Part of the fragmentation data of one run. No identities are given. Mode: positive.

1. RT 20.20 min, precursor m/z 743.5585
(375.2141 100)
(743.5579 19)
(357.2033 15)
(95.0861 6)
(184.0733 5)
(81.0706 4)
(109.1017 4)
(147.1169 4)
(161.1327 3)
(86.0971 3)
(57.0708 3)
(179.0676 3)
(69.0707 2)
(71.0863 2)

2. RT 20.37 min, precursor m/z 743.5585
(375.2141 100)
(357.2033 19)
(743.5569 17)
(95.0860 8)
(184.0733 6)
(147.1166 5)
(81.0706 5)
(109.1015 4)
(161.1328 4)
(67.0549 4)
(57.0709 4)
(374.2026 4)
(373.1981 4)
(93.0702 3)

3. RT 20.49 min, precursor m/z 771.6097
(184.0733 100)
(86.0971 26)
(125.0000 13)
(185.0769 12)
(357.2031 8)
(60.0818 5)
(95.0862 4)
(81.0705 4)
(87.1003 3)
(71.1021 3)
(109.1012 3)
(135.1168 3)
(147.1167 3)
(90.9771 3)

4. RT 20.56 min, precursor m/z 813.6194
(184.0734 100)
(86.0971 27)
(125.0000 17)
(185.0769 13)
(60.0817 6)
(87.1003 3)
(186.0778 2)
(104.1075 2)
(71.0737 2)

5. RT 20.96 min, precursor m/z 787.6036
(184.0734 100)
(86.0971 26)
(125.0000 16)
(185.0769 9)
(60.0817 6)
(87.1003 2)
(104.1075 2)
(71.0738 2)

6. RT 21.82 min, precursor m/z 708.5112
(496.2687 100)
(495.2665 53)
(440.2058 51)
(327.0783 43)
(384.1444 37)
(439.2025 34)
(383.1402 32)
(328.0818 30)
(552.3296 27)
(57.0708 26)
(90.9773 18)
(551.3254 14)
(73.0292 9)
(608.3938 9)

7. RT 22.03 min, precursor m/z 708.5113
(496.2694 100)
(440.2071 60)
(495.2662 52)
(439.2039 43)
(383.1400 39)
(327.0772 39)
(552.3319 36)
(57.0708 34)
(384.1432 34)
(328.0798 31)
(90.9772 25)
(551.3256 13)
(60.0565 13)
(73.0293 11)

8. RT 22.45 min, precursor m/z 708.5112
(496.2686 100)
(440.2072 56)
(60.0565 50)
(327.0781 47)
(495.2664 46)
(693.3505 43)
(439.2029 41)
(552.3328 40)
(384.1439 39)
(57.0708 36)
(383.1404 34)
(328.0816 29)
(471.1497 28)
(90.9772 22)

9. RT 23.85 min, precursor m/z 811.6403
(184.0733 100)
(86.0970 29)
(125.0000 16)
(185.0766 6)
(81.0706 4)
(90.9772 4)
(60.0816 4)
(95.0863 4)
(57.0705 4)
(71.0863 3)
(67.0549 3)
(750.5162 2)
(69.0705 2)
(83.0864 2)

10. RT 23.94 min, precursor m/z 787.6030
(184.0733 100)
(86.0970 26)
(125.0000 17)
(90.9772 11)
(185.0769 7)
(226.9518 6)
(158.9639 5)
(60.0816 5)
(107.9671 2)
(226.8615 2)

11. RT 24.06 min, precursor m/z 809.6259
(184.0734 100)
(86.0970 22)
(90.9772 17)
(125.0000 11)
(185.0765 7)
(60.0815 5)
(226.9508 4)
(81.0704 4)
(288.9223 3)
(226.7519 3)
(93.0708 3)
(79.0548 3)
(109.1014 3)
(69.0707 3)

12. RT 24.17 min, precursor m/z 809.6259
(184.0734 100)
(86.0970 26)
(90.9773 19)
(124.9996 10)
(185.0767 7)
(226.9520 5)
(60.0816 5)
(288.9225 5)
(158.9639 3)
(95.0860 3)
(104.1073 3)
(229.1429 3)
(121.1019 2)
(220.9342 2)

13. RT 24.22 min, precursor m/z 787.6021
(184.0733 100)
(86.0971 28)
(90.9772 16)
(125.0000 16)
(158.9639 10)
(185.0769 7)
(226.9515 7)
(60.0816 4)
(87.1006 3)
(107.9672 3)
(243.9413 3)
(226.7812 2)

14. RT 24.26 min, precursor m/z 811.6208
(184.0733 100)
(86.0971 27)
(125.0001 13)
(90.9771 8)
(60.0816 5)
(158.9639 4)
(185.0768 3)
(104.1075 3)
(226.9509 3)
(71.0739 2)

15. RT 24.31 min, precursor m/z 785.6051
(184.0733 100)
(86.0971 28)
(90.9772 20)
(124.9999 18)
(158.9642 9)
(226.9514 9)
(185.0774 6)
(60.0817 6)
(243.9410 3)
(107.9671 3)
(227.0599 3)
(71.0735 3)
(95.0857 2)

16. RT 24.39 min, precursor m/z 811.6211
(184.0733 100)
(86.0970 23)
(125.0000 12)
(90.9772 10)
(60.0817 4)
(226.9513 4)
(158.9637 4)
(185.0760 2)
(104.1072 2)

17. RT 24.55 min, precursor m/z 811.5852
(184.0732 100)
(86.0970 27)
(124.9999 14)
(90.9772 13)
(60.0816 4)
(158.9638 4)
(116.0531 3)
(226.9516 3)
(104.1075 2)
(185.0773 2)

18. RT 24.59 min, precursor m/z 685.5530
(317.2086 100)
(685.5512 14)
(91.0581 10)
(71.0728 10)
(90.9772 9)
(95.0861 5)
(73.0476 5)
(359.0270 3)
(147.1165 3)
(71.0683 3)
(81.0704 3)
(167.0551 3)
(360.0284 3)
(225.0428 3)

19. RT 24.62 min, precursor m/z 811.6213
(184.0733 100)
(86.0970 26)
(125.0000 17)
(90.9772 15)
(60.0817 5)
(226.9511 4)
(185.0767 3)
(158.9643 3)
(104.1073 2)
(220.9344 2)

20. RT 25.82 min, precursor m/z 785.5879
(184.0733 100)
(90.9772 39)
(86.0970 27)
(125.0001 14)
(158.9638 9)
(185.0771 9)
(80.9485 7)
(776.7112 6)
(534.8110 5)
(385.7694 4)
(85.9120 4)
(288.9208 4)
(237.2306 4)
(69.0707 4)

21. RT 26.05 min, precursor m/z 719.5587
(90.9772 100)
(158.9642 50)
(226.9518 34)
(107.9672 23)
(243.9416 10)
(174.9379 8)
(106.9512 7)
(242.9254 7)
(227.2006 6)
(136.9251 6)
(117.8918 5)
(428.2668 5)
(195.0989 5)
(175.9552 5)

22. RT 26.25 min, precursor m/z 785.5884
(184.0734 100)
(86.0970 30)
(90.9775 22)
(125.0000 16)
(185.0775 14)
(709.6129 6)
(448.8194 5)
(233.9604 5)
(87.0999 5)

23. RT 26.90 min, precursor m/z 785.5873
(184.0735 100)
(90.9772 39)
(86.0970 26)
(125.0000 16)
(158.9638 11)
(80.9485 9)
(226.9521 9)
(381.8069 6)
(613.6868 6)
(428.2578 6)
(422.2627 6)
(145.0777 6)
(202.9247 5)

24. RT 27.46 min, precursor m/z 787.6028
(184.0734 100)
(90.9772 33)
(86.0972 20)
(226.9515 20)
(125.0000 16)
(158.9641 15)
(185.0762 10)
(243.9415 8)
(60.0817 7)
(107.9674 6)
(227.9311 4)
(645.5655 3)
(567.6285 3)
(660.1385 3)

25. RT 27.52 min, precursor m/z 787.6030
(184.0734 100)
(86.0971 30)
(90.9772 19)
(125.0000 18)
(185.0773 10)
(220.9346 5)
(60.0816 5)
(71.0738 4)
(226.9515 3)
(226.8621 3)
(98.9849 3)
(87.1003 2)

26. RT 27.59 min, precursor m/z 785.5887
(184.0734 100)
(86.0971 21)
(185.0769 14)
(125.0000 9)
(60.0817 5)
(87.1002 3)

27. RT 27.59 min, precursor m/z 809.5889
(184.0732 100)
(90.9772 37)
(232.9272 29)
(86.0972 22)
(124.9998 16)
(250.9390 13)
(362.8864 12)
(185.0767 11)
(214.9186 10)
(380.8940 9)
(220.9358 8)
(474.8331 8)
(300.0255 7)
(282.9050 7)

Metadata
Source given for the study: Homo sapiens
Acquired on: Q Exactive Plus
Data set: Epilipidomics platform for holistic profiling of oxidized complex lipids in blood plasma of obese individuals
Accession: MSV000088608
